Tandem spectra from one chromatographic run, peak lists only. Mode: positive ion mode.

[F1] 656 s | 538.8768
strong (>30%): 203.0512 282.2816
medium (5-30%): 204.0568 280.8671 283.2856 299.3058 309.8121 336.8019 354.8156 355.8111 381.8022 408.7875 426.8019 489.7986
weak (<5%): 281.2936

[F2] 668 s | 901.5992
strong (>30%): 901.5977
medium (5-30%): 591.3719
weak (<5%): 87.0435 99.0808 200.1266 203.0533 337.1098 341.1934 417.2465 475.2867 533.3276 534.3351 592.3804 649.4100 650.4229 707.4537 708.4611 765.5015 766.5021 878.5978 899.1328 899.6374

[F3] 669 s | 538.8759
strong (>30%): 203.0526
medium (5-30%): 204.0549 282.2783 283.2802 318.7927 336.8050 381.8000 408.7928 426.7866 471.7953 536.3291 536.6096 537.2504
weak (<5%): 363.7856

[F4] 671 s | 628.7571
strong (>30%): 628.7596
weak (<5%): 365.1083 380.2492 409.2583

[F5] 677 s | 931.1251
strong (>30%): 931.1191
medium (5-30%): 200.1203 417.2490 928.6355
weak (<5%): 87.0432 99.0807 117.0920 190.8996 365.1012 476.2916 533.3337 591.3677 649.4017 707.4490 708.4548 765.4870 766.5049 823.5399 881.5875 928.1290 929.1393

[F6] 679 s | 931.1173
strong (>30%): 931.1208
medium (5-30%): 707.4653 765.4935
weak (<5%): 90.9761 157.1184 190.9021 258.1632 261.1680 365.1023 417.2447 475.2842 533.3259 534.3400 591.3777 649.3861 649.4276 907.6137 928.6334

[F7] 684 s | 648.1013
strong (>30%): 337.1050 648.1014
medium (5-30%): 338.1082 365.1131

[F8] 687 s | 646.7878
strong (>30%): 337.1040
medium (5-30%): 117.0913 365.1018 389.2557 409.2652 417.2392 438.2982 438.7950 447.3010 467.8092 496.3221 533.3298 621.4266 632.4310

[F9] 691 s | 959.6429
strong (>30%): 959.6362
medium (5-30%): 708.4506 957.1755
weak (<5%): 99.0800 157.1219 190.9003 417.2382 591.3742 649.4091 765.5029 824.5427

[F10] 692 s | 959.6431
strong (>30%): 959.6409
medium (5-30%): 337.1022 365.1064 475.2873 765.4927 957.6768
weak (<5%): 117.0871

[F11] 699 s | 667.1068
strong (>30%): 667.1041
medium (5-30%): 135.0024 226.9505 365.1103 417.2389 475.2868 651.4302

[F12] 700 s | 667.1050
strong (>30%): 667.1079
medium (5-30%): 135.0029 651.4385
weak (<5%): 87.0451 117.0916 158.9656 365.0997 365.1321 365.2251 438.2947 481.3147 481.8140 568.3767 651.7621

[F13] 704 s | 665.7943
strong (>30%): 135.0015 158.9631 233.1782 331.2069 365.1067 389.2484 447.2989 467.3079 475.2937 481.3056 533.3289 651.4194 651.7604 652.1022 663.4536

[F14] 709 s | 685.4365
strong (>30%): 685.4365

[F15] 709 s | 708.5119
strong (>30%): 495.2688 551.3293 552.3336 607.3930 608.3947 663.4539 664.4550
medium (5-30%): 203.0522 439.2024 496.2682 497.2780 553.3337 609.3969 665.4626
weak (<5%): 365.1324 610.4076 705.4684 706.1311 708.5068

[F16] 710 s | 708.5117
strong (>30%): 495.2674 496.2721 551.3278 552.3332 607.3927 608.3989 663.4562 664.4594
medium (5-30%): 158.9637 203.0517 365.1321 439.2022 497.2716 553.3382 609.3925 663.3720 665.4646
weak (<5%): 135.0038 190.9034 337.1042 705.7992 706.1357

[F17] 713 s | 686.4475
strong (>30%): 686.4503
medium (5-30%): 135.0000 158.9661 475.2824 671.1128
weak (<5%): 359.2043 394.2465 423.7720 481.8041 670.7861 683.4359

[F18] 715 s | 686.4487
strong (>30%): 686.4492
medium (5-30%): 670.7815
weak (<5%): 132.9850 365.1104 417.2416 418.2488 452.2878 481.3001 533.3229 591.3703 597.3722 649.4139 671.1174 671.4500 683.4250 684.4575

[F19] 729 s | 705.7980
strong (>30%): 705.7997
medium (5-30%): 203.0498 365.1340 452.7838 481.3019 690.4559
weak (<5%): 157.1069 158.9615 337.1018 385.2389 417.2482 452.2854 690.1300 691.1312

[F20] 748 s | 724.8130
strong (>30%): 724.8109
medium (5-30%): 132.9878 135.0015 337.1025 452.2921 481.3061 539.3462 649.4032 685.4373

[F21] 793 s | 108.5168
strong (>30%): 57.9375 90.9470 97.0103 99.9475 101.9473
medium (5-30%): 87.0053 106.0170

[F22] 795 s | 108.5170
strong (>30%): 57.9372 97.0097 99.9479
medium (5-30%): 88.0064 90.9443 102.9554 106.0120

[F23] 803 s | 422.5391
strong (>30%): 98.9770 131.0007 149.0123 167.0221
medium (5-30%): 112.9935 116.9875 351.9634 393.9771 413.9745 415.9757

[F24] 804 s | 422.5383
strong (>30%): 131.0002 149.0117 167.0222
medium (5-30%): 58.9626 98.9746 112.9905 289.9416 307.9877 331.9568 393.9677 413.9824 415.9658

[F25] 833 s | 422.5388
strong (>30%): 131.0011 149.0119 167.0195
medium (5-30%): 98.9761 112.9907 152.9976 393.9745

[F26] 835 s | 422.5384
strong (>30%): 131.0005 149.0124 167.0199 328.4904
medium (5-30%): 307.4889 317.4992 327.5022

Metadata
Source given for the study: food metagenome
Instrument: maXis
Method: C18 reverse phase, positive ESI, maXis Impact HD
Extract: ethanol-water
Material: beverage
Data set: GFOP - Food - Plate1-26;28
